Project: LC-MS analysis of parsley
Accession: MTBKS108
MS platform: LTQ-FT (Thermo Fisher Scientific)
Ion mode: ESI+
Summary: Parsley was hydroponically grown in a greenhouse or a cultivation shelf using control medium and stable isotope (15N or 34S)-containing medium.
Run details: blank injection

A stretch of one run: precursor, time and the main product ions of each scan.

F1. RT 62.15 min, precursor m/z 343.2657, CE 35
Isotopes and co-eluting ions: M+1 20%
<peaks>
(307.2820, 7)
(325.2404, 100)
</peaks>

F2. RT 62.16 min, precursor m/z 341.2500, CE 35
<peaks>
(121.0422, 3)
(123.0044, 2)
(134.9715, 3)
(161.0996, 3)
(205.1881, 2)
(209.2013, 4)
(247.2094, 4)
(323.1910, 100)
(324.2178, 4)
</peaks>

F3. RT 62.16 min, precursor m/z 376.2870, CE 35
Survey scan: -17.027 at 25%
<peaks>
(122.9396, 15)
(167.0701, 10)
(177.0863, 6)
(179.9926, 6)
(182.8867, 9)
(195.1290, 6)
(289.0299, 8)
(290.1401, 6)
(293.0781, 6)
(299.0039, 8)
(313.3174, 21)
(317.2650, 10)
(323.3733, 12)
(326.9647, 26)
(330.7294, 8)
(332.3207, 7)
(334.8986, 6)
(340.9131, 100)
(342.0224, 7)
(345.2790, 8)
(358.2337, 80)
(359.2396, 77)
</peaks>

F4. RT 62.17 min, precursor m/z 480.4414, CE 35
<peaks>
(194.1808, 17)
(268.9551, 29)
(292.2065, 18)
(294.0668, 21)
(367.0601, 33)
(368.4442, 17)
(373.1352, 22)
(395.4121, 12)
(406.2724, 12)
(417.2624, 68)
(420.0102, 43)
(422.2242, 51)
(423.9435, 21)
(427.5207, 16)
(435.3579, 19)
(445.0646, 81)
(453.0302, 32)
(460.3709, 19)
(462.1664, 80)
(462.8382, 19)
(463.4422, 100)
(474.4783, 27)
</peaks>

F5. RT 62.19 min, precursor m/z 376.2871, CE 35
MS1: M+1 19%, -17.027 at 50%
<peaks>
(109.1071, 31)
(152.9412, 9)
(154.9868, 15)
(169.0200, 14)
(189.1561, 13)
(204.1682, 34)
(215.1740, 8)
(238.9684, 15)
(245.1529, 21)
(255.1211, 11)
(289.0837, 10)
(291.2425, 9)
(295.0001, 18)
(297.0323, 8)
(313.0221, 29)
(320.1150, 11)
(326.8397, 29)
(339.9200, 21)
(341.0641, 29)
(358.1738, 100)
(359.0661, 94)
(367.0957, 27)
</peaks>

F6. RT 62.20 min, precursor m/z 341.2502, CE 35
<peaks>
(120.9643, 6)
(134.9833, 3)
(183.0009, 2)
(209.0554, 4)
(247.2173, 6)
(283.1665, 3)
(295.0795, 3)
(300.2388, 2)
(323.2972, 100)
(324.2997, 2)
</peaks>

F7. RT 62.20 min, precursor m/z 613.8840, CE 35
<peaks>
(295.0835, 50)
(341.1227, 32)
(357.3192, 27)
(364.0994, 33)
(367.1782, 48)
(377.9559, 26)
(383.2162, 58)
(439.2630, 50)
(441.2834, 43)
(442.0809, 32)
(461.3898, 70)
(486.2126, 29)
(495.2394, 45)
(525.4369, 100)
(533.3011, 34)
(551.0956, 43)
(555.3654, 52)
(559.6342, 43)
(577.7070, 39)
(581.5965, 27)
(595.3925, 91)
(596.5874, 27)
</peaks>

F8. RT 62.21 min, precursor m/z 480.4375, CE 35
<peaks>
(200.9348, 15)
(251.0334, 10)
(267.1047, 11)
(269.3021, 16)
(293.3200, 14)
(295.3408, 18)
(309.8138, 25)
(333.7035, 9)
(379.1489, 12)
(387.7154, 12)
(392.9560, 46)
(399.1357, 10)
(406.9637, 12)
(415.9746, 16)
(418.3766, 9)
(421.2893, 39)
(423.3708, 16)
(437.0876, 12)
(444.3780, 27)
(451.4402, 28)
(462.4793, 100)
(463.4980, 9)
</peaks>

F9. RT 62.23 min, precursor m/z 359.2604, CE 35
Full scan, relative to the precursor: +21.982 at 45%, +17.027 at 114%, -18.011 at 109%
<peaks>
(231.1431, 3)
(245.2217, 4)
(271.0708, 9)
(301.0016, 4)
(306.3829, 2)
(315.8303, 3)
(317.9756, 5)
(321.1525, 2)
(323.2012, 9)
(327.1669, 3)
(341.1404, 100)
(342.1607, 8)
</peaks>

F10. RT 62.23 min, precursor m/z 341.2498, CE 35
<peaks>
(121.0685, 2)
(135.1220, 4)
(149.0707, 2)
(173.0491, 2)
(182.9946, 3)
(209.0725, 2)
(247.2876, 3)
(253.0735, 2)
(282.9901, 2)
(305.2121, 6)
(323.1865, 100)
(324.1035, 4)
</peaks>

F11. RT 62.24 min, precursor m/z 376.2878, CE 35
<peaks>
(126.9353, 14)
(151.1176, 18)
(199.2037, 15)
(246.1975, 11)
(250.1155, 12)
(253.3124, 10)
(254.2272, 10)
(277.2288, 9)
(294.7948, 27)
(313.0850, 11)
(319.2065, 13)
(331.3020, 24)
(333.6885, 18)
(334.7400, 49)
(340.3660, 36)
(341.1233, 77)
(345.0198, 22)
(348.2387, 22)
(356.3429, 17)
(358.3539, 100)
(359.1840, 58)
(360.1256, 10)
</peaks>

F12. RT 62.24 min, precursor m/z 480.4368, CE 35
<peaks>
(162.9108, 13)
(207.2101, 16)
(209.7816, 7)
(280.0950, 8)
(282.3348, 6)
(283.2254, 10)
(295.3394, 8)
(341.2897, 8)
(353.2753, 8)
(365.2493, 7)
(392.9160, 11)
(420.4056, 10)
(422.3122, 6)
(433.9476, 11)
(437.3192, 10)
(438.4200, 25)
(444.2801, 30)
(445.1260, 23)
(460.7836, 31)
(461.5565, 7)
(462.3803, 60)
(463.2404, 100)
</peaks>

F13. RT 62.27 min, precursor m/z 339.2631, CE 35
<peaks>
(198.0945, 4)
(241.2012, 2)
(245.2486, 3)
(251.2674, 4)
(269.2142, 15)
(275.1881, 2)
(276.2083, 3)
(279.1496, 4)
(286.2252, 31)
(287.3193, 17)
(293.0350, 5)
(298.1954, 15)
(304.1771, 100)
(305.2886, 14)
(321.2089, 58)
(322.2772, 43)
</peaks>

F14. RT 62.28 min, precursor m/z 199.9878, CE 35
<peaks>
(82.9253, 3)
(96.9258, 2)
(98.0823, 3)
(158.8714, 100)
(181.0534, 3)
(182.0723, 3)
(183.1062, 4)
</peaks>

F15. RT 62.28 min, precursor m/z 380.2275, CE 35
<peaks>
(122.9953, 5)
(150.0624, 5)
(159.1673, 8)
(164.1797, 6)
(168.9211, 3)
(211.9461, 6)
(233.8489, 4)
(240.1494, 8)
(245.1051, 3)
(255.1909, 3)
(290.1105, 3)
(292.3524, 5)
(306.1493, 5)
(321.2241, 6)
(322.3061, 14)
(327.0807, 12)
(335.6719, 11)
(339.1719, 46)
(346.9762, 3)
(356.9535, 8)
(362.2755, 100)
(363.2052, 35)
</peaks>

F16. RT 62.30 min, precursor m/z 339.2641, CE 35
<peaks>
(183.1541, 2)
(197.9697, 3)
(206.1223, 4)
(221.1287, 2)
(245.2346, 2)
(251.1070, 8)
(269.2547, 15)
(276.1247, 4)
(281.2678, 2)
(286.1746, 30)
(287.3052, 21)
(293.1447, 4)
(297.3707, 4)
(298.2208, 25)
(304.2413, 100)
(305.2796, 13)
(321.2522, 75)
(322.3337, 48)
</peaks>

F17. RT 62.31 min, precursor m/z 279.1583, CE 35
<peaks>
(95.0179, 9)
(123.0296, 6)
(135.0619, 7)
(149.0113, 6)
(193.0992, 19)
(201.1657, 14)
(203.0837, 9)
(204.8333, 100)
(206.8273, 10)
(209.1756, 6)
(221.1706, 34)
(223.0874, 14)
(232.1751, 5)
(233.0421, 19)
(235.0437, 25)
(237.2788, 17)
(239.2149, 5)
(243.1769, 22)
(247.2896, 6)
(251.1898, 16)
(261.1482, 58)
(263.0173, 24)
</peaks>

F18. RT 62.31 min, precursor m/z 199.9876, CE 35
<peaks>
(70.0174, 2)
(71.9102, 2)
(81.0722, 3)
(82.0269, 2)
(83.0208, 4)
(83.9195, 2)
(95.0547, 2)
(96.8966, 3)
(98.0586, 3)
(99.9082, 4)
(107.9474, 3)
(140.0840, 2)
(158.9801, 100)
(176.8722, 2)
(179.0840, 2)
(181.1063, 4)
(182.0178, 4)
(183.0685, 5)
</peaks>

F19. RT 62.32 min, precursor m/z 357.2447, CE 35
<peaks>
(209.2658, 2)
(213.1999, 2)
(243.0465, 2)
(245.2589, 4)
(269.2670, 2)
(298.0313, 3)
(315.6949, 4)
(321.3023, 11)
(329.2230, 3)
(339.2306, 100)
(348.2170, 2)
</peaks>

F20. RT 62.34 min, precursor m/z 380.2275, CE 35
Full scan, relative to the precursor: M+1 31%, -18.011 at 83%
<peaks>
(109.0443, 5)
(121.1115, 6)
(135.8946, 7)
(211.2380, 4)
(220.9888, 4)
(230.2518, 3)
(243.8136, 5)
(266.2399, 4)
(278.2335, 6)
(280.1902, 8)
(292.2398, 10)
(293.2087, 6)
(294.9960, 6)
(304.3421, 12)
(320.2717, 8)
(334.3581, 27)
(339.0785, 100)
(344.1217, 22)
(346.0929, 5)
(362.2645, 69)
(363.1214, 22)
(371.8761, 8)
</peaks>

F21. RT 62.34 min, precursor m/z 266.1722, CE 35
<peaks>
(95.0063, 12)
(96.9270, 14)
(131.1019, 6)
(137.8685, 5)
(140.0106, 5)
(152.1853, 6)
(177.9901, 7)
(179.1913, 8)
(181.9596, 16)
(187.0859, 5)
(194.1582, 5)
(206.2124, 11)
(206.9889, 10)
(220.1966, 19)
(221.1593, 7)
(225.2760, 13)
(234.7368, 10)
(237.8166, 16)
(247.1497, 5)
(248.1755, 100)
(249.0486, 67)
(250.8841, 28)
</peaks>

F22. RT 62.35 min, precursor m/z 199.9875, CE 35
<peaks>
(83.9248, 3)
(96.0508, 2)
(97.9887, 3)
(111.0250, 3)
(158.8454, 100)
(181.1802, 3)
(182.0304, 4)
(182.9906, 2)
</peaks>

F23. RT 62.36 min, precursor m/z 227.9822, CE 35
<peaks>
(169.1627, 3)
(174.9673, 4)
(181.1592, 4)
(186.9242, 61)
(193.2150, 11)
(199.2133, 4)
(207.0689, 4)
(209.0445, 100)
(210.1544, 21)
(211.1072, 12)
</peaks>

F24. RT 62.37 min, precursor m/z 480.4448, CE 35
<peaks>
(171.0832, 8)
(196.9440, 6)
(209.0598, 8)
(218.0522, 7)
(237.0300, 6)
(269.3305, 5)
(331.2552, 5)
(333.1282, 17)
(350.1834, 7)
(361.8998, 5)
(367.3639, 7)
(370.1329, 9)
(394.7927, 8)
(402.3512, 11)
(415.8360, 15)
(422.3258, 11)
(434.0760, 34)
(436.3504, 9)
(444.9917, 22)
(459.2677, 23)
(462.3189, 100)
(463.1473, 34)
</peaks>

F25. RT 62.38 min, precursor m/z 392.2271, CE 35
<peaks>
(113.0433, 5)
(131.1197, 3)
(148.9091, 100)
(150.0500, 47)
(151.1979, 5)
(166.9814, 28)
(168.0149, 13)
(260.7400, 6)
(278.9636, 13)
(279.9171, 14)
(293.2596, 5)
(311.2103, 2)
(325.8580, 2)
(331.9517, 7)
(335.3622, 3)
(341.1792, 2)
(343.1589, 7)
(346.9827, 3)
(356.9409, 13)
(361.0440, 4)
(374.1659, 30)
(375.1344, 17)
</peaks>

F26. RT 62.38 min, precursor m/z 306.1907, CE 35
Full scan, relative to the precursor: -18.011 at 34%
<peaks>
(97.0302, 8)
(99.0226, 11)
(111.1142, 15)
(112.9893, 13)
(113.8561, 5)
(124.9073, 5)
(150.9260, 5)
(168.9743, 5)
(179.0145, 10)
(180.9459, 6)
(220.1280, 9)
(243.0136, 19)
(257.0899, 19)
(264.3126, 18)
(265.0712, 28)
(265.8017, 9)
(269.0226, 5)
(271.2990, 7)
(276.0900, 20)
(288.1454, 36)
(288.9780, 100)
(290.2590, 10)
</peaks>

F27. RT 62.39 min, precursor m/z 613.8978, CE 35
<peaks>
(253.1918, 21)
(280.1816, 35)
(295.1744, 21)
(309.0297, 29)
(322.8099, 36)
(344.0275, 27)
(353.0506, 20)
(369.2441, 52)
(381.2634, 25)
(406.2443, 38)
(454.2418, 17)
(500.1142, 49)
(505.5966, 53)
(509.9402, 34)
(513.2468, 29)
(552.9594, 30)
(555.3936, 26)
(569.2599, 68)
(574.2335, 20)
(587.2392, 17)
(595.3399, 100)
(596.4611, 59)
</peaks>

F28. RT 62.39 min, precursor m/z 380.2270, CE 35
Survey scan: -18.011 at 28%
<peaks>
(110.8670, 10)
(168.1162, 7)
(172.1584, 11)
(249.3134, 6)
(250.3053, 10)
(257.0659, 6)
(260.8979, 7)
(262.3019, 10)
(281.3198, 6)
(282.2859, 9)
(286.2482, 6)
(290.1671, 7)
(319.0030, 6)
(321.6860, 18)
(334.3229, 15)
(339.1506, 39)
(344.7371, 8)
(348.8744, 11)
(362.2817, 100)
(363.3582, 35)
(372.8427, 28)
(378.4414, 9)
</peaks>

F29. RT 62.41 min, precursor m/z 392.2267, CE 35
<peaks>
(112.8603, 3)
(122.9621, 4)
(124.9729, 2)
(137.0542, 3)
(148.9545, 100)
(149.8701, 45)
(166.8775, 18)
(168.0368, 14)
(177.0102, 2)
(260.2824, 6)
(261.0803, 8)
(270.0618, 5)
(278.9934, 5)
(279.9551, 18)
(290.1235, 2)
(334.4155, 3)
(342.8447, 5)
(351.0982, 3)
(356.6540, 3)
(373.9841, 15)
(376.4482, 4)
(378.7469, 6)
</peaks>

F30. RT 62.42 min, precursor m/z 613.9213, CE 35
<peaks>
(367.2839, 36)
(370.1270, 67)
(377.1554, 26)
(383.2723, 52)
(405.2865, 30)
(429.3285, 34)
(446.2914, 27)
(455.4598, 41)
(481.5556, 42)
(505.1343, 40)
(507.1100, 26)
(513.2858, 35)
(522.2319, 31)
(526.3547, 33)
(539.4680, 32)
(551.4534, 32)
(560.2073, 48)
(578.4020, 88)
(582.9683, 35)
(595.5572, 59)
(596.4304, 100)
(608.5714, 82)
</peaks>

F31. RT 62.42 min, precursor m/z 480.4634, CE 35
<peaks>
(153.0795, 25)
(156.9494, 13)
(171.1462, 20)
(295.0328, 38)
(323.3163, 12)
(341.2443, 36)
(346.3281, 11)
(378.9127, 13)
(385.2488, 17)
(391.8323, 14)
(412.8890, 18)
(422.2787, 14)
(423.4497, 55)
(428.1992, 17)
(435.0164, 30)
(437.0303, 14)
(438.8772, 21)
(445.1902, 12)
(461.7320, 12)
(462.3681, 100)
(463.2150, 48)
(466.3831, 29)
</peaks>

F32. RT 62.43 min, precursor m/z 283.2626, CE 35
<peaks>
(95.0601, 16)
(107.1431, 5)
(109.0370, 19)
(120.9864, 14)
(123.0485, 7)
(135.0814, 14)
(137.1004, 4)
(148.9999, 14)
(151.1441, 5)
(163.0727, 10)
(165.1301, 7)
(177.1304, 4)
(183.1222, 5)
(223.1899, 6)
(237.1149, 10)
(241.8941, 10)
(247.2197, 31)
(265.2079, 100)
(266.2061, 5)
(267.0886, 5)
(268.3016, 7)
(274.8033, 5)
</peaks>

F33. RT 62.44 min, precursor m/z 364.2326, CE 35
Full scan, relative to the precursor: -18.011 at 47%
<peaks>
(122.8877, 28)
(165.1096, 8)
(165.9716, 4)
(176.9892, 5)
(207.1284, 7)
(210.0100, 4)
(212.1981, 9)
(212.9335, 4)
(219.1861, 5)
(223.7781, 5)
(234.0126, 10)
(270.2936, 6)
(294.2745, 7)
(305.7579, 16)
(315.3623, 8)
(317.1124, 8)
(323.7662, 6)
(328.6981, 16)
(332.3217, 5)
(335.8856, 13)
(346.2291, 100)
(347.0155, 12)
</peaks>

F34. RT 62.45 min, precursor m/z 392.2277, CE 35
<peaks>
(114.1040, 3)
(137.0221, 3)
(143.0268, 2)
(149.0093, 100)
(149.9061, 57)
(166.9784, 20)
(168.0242, 9)
(174.9850, 2)
(187.2092, 7)
(200.2424, 3)
(221.2547, 3)
(228.8091, 3)
(260.1763, 4)
(261.0157, 3)
(278.8804, 21)
(279.8809, 30)
(325.1630, 3)
(343.1931, 3)
(356.7086, 5)
(364.3871, 2)
(374.1184, 36)
(375.2111, 9)
</peaks>

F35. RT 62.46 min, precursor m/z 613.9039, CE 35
<peaks>
(246.8619, 26)
(313.1802, 24)
(355.4358, 36)
(371.1054, 25)
(429.8395, 22)
(441.2675, 77)
(465.2775, 77)
(480.9862, 52)
(491.5282, 60)
(507.2000, 73)
(517.3111, 34)
(555.2169, 43)
(556.5703, 25)
(567.7903, 36)
(569.4691, 100)
(570.2427, 44)
(577.9035, 49)
(587.6026, 36)
(595.2234, 63)
(596.4748, 27)
(597.5752, 32)
(598.5379, 26)
</peaks>

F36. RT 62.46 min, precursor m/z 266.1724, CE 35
<peaks>
(95.1231, 11)
(96.9358, 29)
(98.0684, 11)
(108.9693, 10)
(123.0388, 16)
(130.8655, 8)
(135.1687, 6)
(136.0544, 7)
(164.1521, 8)
(183.2068, 9)
(190.1239, 13)
(205.9070, 10)
(220.1426, 20)
(224.0572, 8)
(232.1035, 6)
(234.8111, 7)
(238.2711, 19)
(247.3020, 12)
(248.2999, 100)
(248.9938, 96)
(249.9088, 13)
(250.9391, 33)
</peaks>

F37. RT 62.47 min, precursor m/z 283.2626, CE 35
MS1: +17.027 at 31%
<peaks>
(82.9995, 5)
(93.0346, 6)
(95.0130, 25)
(109.0257, 21)
(111.1305, 6)
(121.0565, 6)
(123.0328, 8)
(135.0630, 14)
(139.1602, 6)
(148.9914, 24)
(150.9618, 7)
(154.9982, 14)
(163.1065, 7)
(169.1252, 7)
(176.9899, 11)
(205.0878, 6)
(223.0692, 8)
(225.0809, 13)
(241.9074, 24)
(247.1290, 60)
(265.1387, 100)
(267.1064, 18)
</peaks>

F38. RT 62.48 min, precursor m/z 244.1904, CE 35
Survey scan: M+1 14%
<peaks>
(226.1229, 100)
</peaks>

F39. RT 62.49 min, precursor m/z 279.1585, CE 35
<peaks>
(92.9895, 8)
(132.8401, 7)
(148.9798, 29)
(151.0375, 8)
(160.8367, 10)
(167.0645, 26)
(193.0541, 58)
(200.8579, 9)
(203.1346, 10)
(204.9147, 100)
(207.1012, 14)
(209.1797, 10)
(221.1637, 61)
(223.1704, 14)
(233.1744, 13)
(234.9146, 99)
(243.2175, 26)
(251.3092, 13)
(251.9869, 7)
(261.1543, 52)
(262.9626, 26)
(269.8120, 7)
</peaks>

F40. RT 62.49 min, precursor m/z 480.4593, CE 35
<peaks>
(169.1107, 7)
(223.1299, 7)
(251.3040, 6)
(306.2158, 16)
(309.6728, 7)
(326.1761, 15)
(366.3288, 10)
(379.1084, 8)
(383.2626, 8)
(394.2624, 9)
(406.2202, 19)
(422.2017, 10)
(423.4234, 44)
(429.2223, 8)
(434.1829, 13)
(435.4946, 6)
(436.1735, 6)
(438.8136, 30)
(440.5182, 14)
(453.2627, 7)
(462.4695, 100)
(463.2988, 13)
</peaks>

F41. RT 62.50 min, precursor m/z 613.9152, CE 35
<peaks>
(272.7070, 25)
(279.9577, 25)
(358.3956, 58)
(371.0378, 44)
(372.2056, 42)
(391.4812, 62)
(453.0197, 34)
(469.1749, 67)
(477.3613, 54)
(479.1825, 88)
(495.3621, 42)
(508.3658, 32)
(539.2861, 29)
(552.9359, 60)
(554.8373, 26)
(557.7057, 25)
(567.8600, 62)
(569.0406, 55)
(577.2173, 64)
(584.2426, 45)
(595.0410, 100)
(596.5527, 76)
</peaks>

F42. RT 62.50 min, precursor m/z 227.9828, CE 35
<peaks>
(169.0113, 4)
(170.0853, 3)
(175.0902, 6)
(181.1922, 4)
(186.9728, 100)
(191.2127, 3)
(191.9999, 2)
(193.0455, 9)
(207.1359, 3)
(209.0432, 82)
(210.0446, 18)
(211.1663, 21)
</peaks>

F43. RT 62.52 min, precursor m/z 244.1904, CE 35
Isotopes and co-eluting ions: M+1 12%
<peaks>
(226.1356, 100)
</peaks>

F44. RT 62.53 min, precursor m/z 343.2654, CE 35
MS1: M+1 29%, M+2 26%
<peaks>
(307.1978, 4)
(325.3318, 100)
</peaks>

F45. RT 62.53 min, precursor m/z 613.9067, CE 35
<peaks>
(197.9714, 29)
(252.0455, 35)
(305.8764, 26)
(325.2340, 84)
(365.3281, 31)
(369.8076, 28)
(381.1885, 35)
(384.8165, 58)
(423.4058, 29)
(425.6589, 31)
(477.1058, 29)
(481.2128, 34)
(483.1078, 24)
(495.1093, 46)
(551.5898, 58)
(553.7457, 60)
(555.1283, 33)
(580.2093, 27)
(595.3994, 100)
(596.0294, 86)
(596.6777, 39)
(597.3107, 24)
</peaks>

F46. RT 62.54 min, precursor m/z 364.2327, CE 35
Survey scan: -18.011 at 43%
<peaks>
(112.9987, 11)
(115.0885, 11)
(122.8703, 47)
(124.9486, 10)
(166.9010, 17)
(170.9689, 35)
(195.1434, 24)
(201.0730, 13)
(221.9492, 10)
(262.1305, 26)
(275.3296, 16)
(283.0220, 12)
(288.1697, 33)
(289.3152, 12)
(303.3022, 16)
(306.3140, 29)
(318.2193, 27)
(322.3190, 16)
(323.0320, 13)
(328.9871, 19)
(346.2752, 100)
(347.2188, 11)
</peaks>

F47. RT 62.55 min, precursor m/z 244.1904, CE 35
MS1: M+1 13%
<peaks>
(226.1147, 100)
</peaks>

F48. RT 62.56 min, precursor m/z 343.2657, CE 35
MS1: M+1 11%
<peaks>
(297.1435, 3)
(307.1768, 2)
(325.2641, 100)
</peaks>

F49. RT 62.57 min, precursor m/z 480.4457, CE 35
<peaks>
(183.0903, 28)
(271.2630, 16)
(279.3371, 16)
(324.0170, 16)
(339.3424, 28)
(363.1261, 15)
(369.1249, 16)
(375.3557, 15)
(389.2534, 17)
(393.0530, 37)
(398.9217, 23)
(409.3231, 20)
(420.4030, 35)
(421.2398, 17)
(422.4106, 18)
(423.1465, 51)
(424.9520, 25)
(430.7629, 17)
(436.1838, 29)
(445.2482, 54)
(462.2145, 38)
(463.1750, 100)
</peaks>

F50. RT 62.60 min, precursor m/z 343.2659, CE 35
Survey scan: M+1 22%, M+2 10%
<peaks>
(307.2555, 4)
(325.2000, 100)
</peaks>

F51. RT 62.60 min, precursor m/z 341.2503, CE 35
<peaks>
(109.0279, 3)
(121.0793, 3)
(135.0199, 7)
(147.0285, 3)
(161.0516, 4)
(183.0215, 4)
(209.2148, 2)
(231.1907, 3)
(247.2833, 6)
(253.2234, 2)
(300.2086, 2)
(305.1987, 7)
(323.2541, 100)
(324.9146, 3)
</peaks>

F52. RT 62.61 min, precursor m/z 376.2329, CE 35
<peaks>
(122.9689, 7)
(153.1003, 10)
(165.0539, 7)
(169.0469, 8)
(251.0842, 14)
(269.1356, 30)
(289.2826, 14)
(303.7351, 13)
(304.9879, 9)
(312.9785, 12)
(317.2561, 19)
(318.1804, 8)
(319.3526, 12)
(325.1099, 9)
(327.0620, 15)
(329.0895, 15)
(331.1707, 22)
(335.2389, 18)
(341.0879, 48)
(352.2799, 6)
(358.1789, 100)
(359.1125, 46)
</peaks>

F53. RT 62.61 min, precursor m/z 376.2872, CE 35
<peaks>
(123.1315, 8)
(141.1210, 25)
(172.8218, 9)
(183.1038, 14)
(194.7944, 12)
(207.0068, 8)
(215.9454, 7)
(240.9907, 8)
(259.2514, 11)
(271.2708, 8)
(309.1281, 9)
(313.0073, 8)
(327.1106, 26)
(330.1717, 20)
(334.3164, 29)
(340.3312, 31)
(341.1220, 32)
(345.0450, 10)
(348.7071, 10)
(352.6567, 9)
(358.1764, 80)
(359.1261, 100)
</peaks>

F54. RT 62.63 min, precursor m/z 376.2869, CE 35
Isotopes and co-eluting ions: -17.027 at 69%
<peaks>
(135.0579, 8)
(138.9566, 8)
(151.0522, 16)
(159.0654, 5)
(168.9033, 5)
(227.0286, 8)
(230.8813, 9)
(240.1939, 11)
(247.0904, 6)
(264.8683, 10)
(283.9863, 9)
(292.9395, 11)
(303.2227, 6)
(312.3567, 10)
(327.1724, 20)
(334.7629, 15)
(340.1422, 18)
(341.2612, 70)
(344.2429, 8)
(350.7932, 5)
(358.1272, 84)
(359.1460, 100)
</peaks>

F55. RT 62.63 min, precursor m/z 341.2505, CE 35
<peaks>
(120.9850, 4)
(123.0955, 3)
(135.0376, 4)
(209.1558, 4)
(247.2600, 5)
(281.1293, 3)
(305.3806, 3)
(323.1659, 100)
(324.2926, 4)
</peaks>

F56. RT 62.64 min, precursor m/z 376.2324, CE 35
<peaks>
(125.0876, 25)
(138.9395, 22)
(142.9924, 27)
(156.8178, 18)
(159.0286, 32)
(173.0769, 32)
(178.9537, 15)
(233.2223, 15)
(254.9439, 23)
(280.0595, 16)
(293.1490, 49)
(299.0013, 31)
(304.8943, 18)
(313.1472, 20)
(326.7096, 16)
(330.2993, 28)
(333.2254, 64)
(340.2326, 21)
(341.2589, 92)
(345.0003, 20)
(359.3189, 100)
(364.1748, 29)
</peaks>

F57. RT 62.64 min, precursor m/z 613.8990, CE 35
<peaks>
(266.8913, 42)
(269.2788, 44)
(281.1386, 40)
(311.1163, 72)
(336.0139, 24)
(363.1294, 33)
(382.1307, 28)
(409.1124, 23)
(464.9894, 30)
(467.2032, 70)
(481.5218, 28)
(483.2104, 33)
(553.3450, 28)
(554.5661, 94)
(555.3964, 100)
(561.4216, 53)
(567.2986, 61)
(568.3157, 42)
(569.2340, 34)
(578.3395, 63)
(583.7872, 33)
(595.0734, 33)
</peaks>

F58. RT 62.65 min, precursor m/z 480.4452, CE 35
<peaks>
(234.0817, 19)
(272.2220, 19)
(310.2684, 12)
(310.8948, 13)
(322.0542, 11)
(325.0626, 22)
(356.0762, 16)
(364.0918, 27)
(367.2526, 15)
(380.4185, 10)
(382.7941, 9)
(386.4377, 9)
(411.8325, 11)
(419.0746, 8)
(421.1640, 18)
(422.7732, 13)
(423.4373, 37)
(430.8139, 16)
(444.2687, 35)
(462.4053, 100)
(463.2022, 81)
(471.4952, 8)
</peaks>

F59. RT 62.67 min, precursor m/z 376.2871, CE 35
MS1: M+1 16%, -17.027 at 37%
<peaks>
(156.0525, 6)
(176.9467, 5)
(182.9679, 8)
(217.2519, 5)
(230.8778, 15)
(238.0183, 7)
(263.8445, 5)
(293.0030, 19)
(302.0800, 5)
(303.1319, 6)
(304.1945, 5)
(313.1036, 18)
(315.3580, 7)
(319.8915, 12)
(330.0894, 14)
(330.9361, 8)
(332.8666, 9)
(334.4102, 15)
(339.8624, 10)
(340.8250, 12)
(358.2463, 100)
(359.1408, 70)
</peaks>

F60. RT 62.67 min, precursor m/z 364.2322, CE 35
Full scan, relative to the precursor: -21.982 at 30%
<peaks>
(112.9269, 12)
(123.0242, 21)
(157.9043, 3)
(160.1487, 6)
(188.1317, 3)
(191.2147, 6)
(192.1519, 4)
(214.1787, 3)
(232.0953, 9)
(241.1391, 6)
(280.0539, 10)
(282.9866, 9)
(288.2431, 3)
(309.0873, 4)
(314.8005, 10)
(318.7811, 7)
(322.3531, 10)
(323.2957, 12)
(328.9341, 3)
(332.0867, 3)
(346.1382, 100)
(347.0915, 23)
</peaks>

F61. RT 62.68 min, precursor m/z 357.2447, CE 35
<peaks>
(122.9256, 2)
(189.0553, 2)
(199.1268, 2)
(217.2234, 3)
(225.1086, 2)
(226.0851, 2)
(241.1296, 2)
(269.1258, 3)
(299.0816, 2)
(316.0611, 6)
(321.2595, 12)
(328.9211, 3)
(339.1758, 100)
</peaks>

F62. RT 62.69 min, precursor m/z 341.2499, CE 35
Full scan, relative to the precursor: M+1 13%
<peaks>
(109.0863, 2)
(120.9174, 3)
(134.9203, 3)
(161.0798, 2)
(245.1363, 2)
(247.2513, 6)
(253.1393, 3)
(281.0096, 2)
(283.2970, 2)
(305.1837, 4)
(323.2324, 100)
(324.2204, 5)
</peaks>

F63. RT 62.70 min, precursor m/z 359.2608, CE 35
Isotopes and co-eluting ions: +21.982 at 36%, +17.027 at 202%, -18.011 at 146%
<peaks>
(190.8890, 2)
(196.9619, 2)
(215.0714, 2)
(251.1083, 8)
(254.9966, 2)
(267.2177, 2)
(270.9962, 6)
(275.9518, 2)
(281.1672, 3)
(295.2786, 4)
(305.3589, 4)
(310.3503, 2)
(313.1891, 8)
(314.1915, 4)
(316.7603, 4)
(323.2568, 23)
(331.4114, 5)
(341.3289, 100)
(342.3311, 12)
</peaks>
